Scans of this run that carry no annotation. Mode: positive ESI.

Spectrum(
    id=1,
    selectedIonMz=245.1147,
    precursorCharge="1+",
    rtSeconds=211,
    peakList={245.1151: 100, 240.9110: 6, 235.0844: 6, 217.0749: 15, 199.0645: 13, 170.0600: 8, 141.1379: 4, 121.0649: 4, 84.9597: 20, 63.0073: 3, 56.9653: 7}
)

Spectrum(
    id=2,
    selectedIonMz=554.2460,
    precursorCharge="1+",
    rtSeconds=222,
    peakList={554.2461: 100, 537.2441: 2, 536.2335: 19, 519.2324: 1, 518.2256: 12, 500.2232: 2, 150.9438: 1, 77.9405: 1, 50.9814: 1}
)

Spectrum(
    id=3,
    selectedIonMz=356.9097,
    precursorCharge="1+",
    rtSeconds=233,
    peakList={288.9216: 16, 220.9348: 57, 90.9766: 100}
)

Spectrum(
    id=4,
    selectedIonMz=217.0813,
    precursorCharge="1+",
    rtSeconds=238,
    peakList={217.0813: 100, 202.1216: 8, 188.1784: 4, 176.9715: 8, 158.0299: 4, 157.0260: 9, 97.8597: 4, 90.9768: 6, 81.9820: 3, 80.9479: 32, 62.9822: 8}
)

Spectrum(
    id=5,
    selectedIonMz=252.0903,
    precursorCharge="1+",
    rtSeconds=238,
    peakList={247.0851: 100, 229.0747: 38, 221.1067: 16, 210.9514: 6, 203.0955: 21, 80.9479: 11, 56.9653: 5}
)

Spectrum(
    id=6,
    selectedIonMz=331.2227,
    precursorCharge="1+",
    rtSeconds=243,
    peakList={184.0604: 43, 160.9498: 6, 149.0597: 100, 142.0501: 12, 119.1010: 5, 71.9968: 4}
)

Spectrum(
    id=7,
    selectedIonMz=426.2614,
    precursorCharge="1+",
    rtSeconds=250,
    peakList={426.2607: 100, 297.8450: 7, 250.9389: 13, 232.9283: 38, 90.9770: 7}
)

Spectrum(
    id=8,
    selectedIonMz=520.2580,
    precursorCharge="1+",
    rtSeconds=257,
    peakList={498.2426: 14, 497.2431: 100, 480.2364: 9, 479.2318: 28, 451.2369: 30, 446.8363: 7, 433.2245: 33, 415.2145: 16, 397.2048: 7, 196.0827: 6, 179.0786: 6, 148.0039: 64, 117.8776: 7, 115.9941: 7}
)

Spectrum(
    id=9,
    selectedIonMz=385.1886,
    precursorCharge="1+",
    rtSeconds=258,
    peakList={385.1902: 100, 367.1801: 8, 349.1681: 8, 297.2561: 7, 250.9386: 39, 232.9282: 91, 204.9339: 8, 145.8521: 5, 123.0418: 8, 93.9282: 6, 68.0840: 6, 62.0501: 6, 59.0497: 7, 52.0072: 5}
)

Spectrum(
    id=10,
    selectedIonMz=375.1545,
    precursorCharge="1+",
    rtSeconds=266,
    peakList={357.1456: 32, 277.1777: 8, 259.1659: 24, 120.9660: 100, 90.9766: 6}
)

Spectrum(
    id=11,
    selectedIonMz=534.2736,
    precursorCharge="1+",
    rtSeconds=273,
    peakList={466.2549: 13, 465.2520: 100, 448.2460: 5, 447.2411: 61, 429.2300: 18, 411.2215: 13, 262.9224: 6}
)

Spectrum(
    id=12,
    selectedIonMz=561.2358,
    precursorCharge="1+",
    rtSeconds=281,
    peakList={516.2321: 13, 515.2289: 100, 432.2799: 6, 431.2767: 61}
)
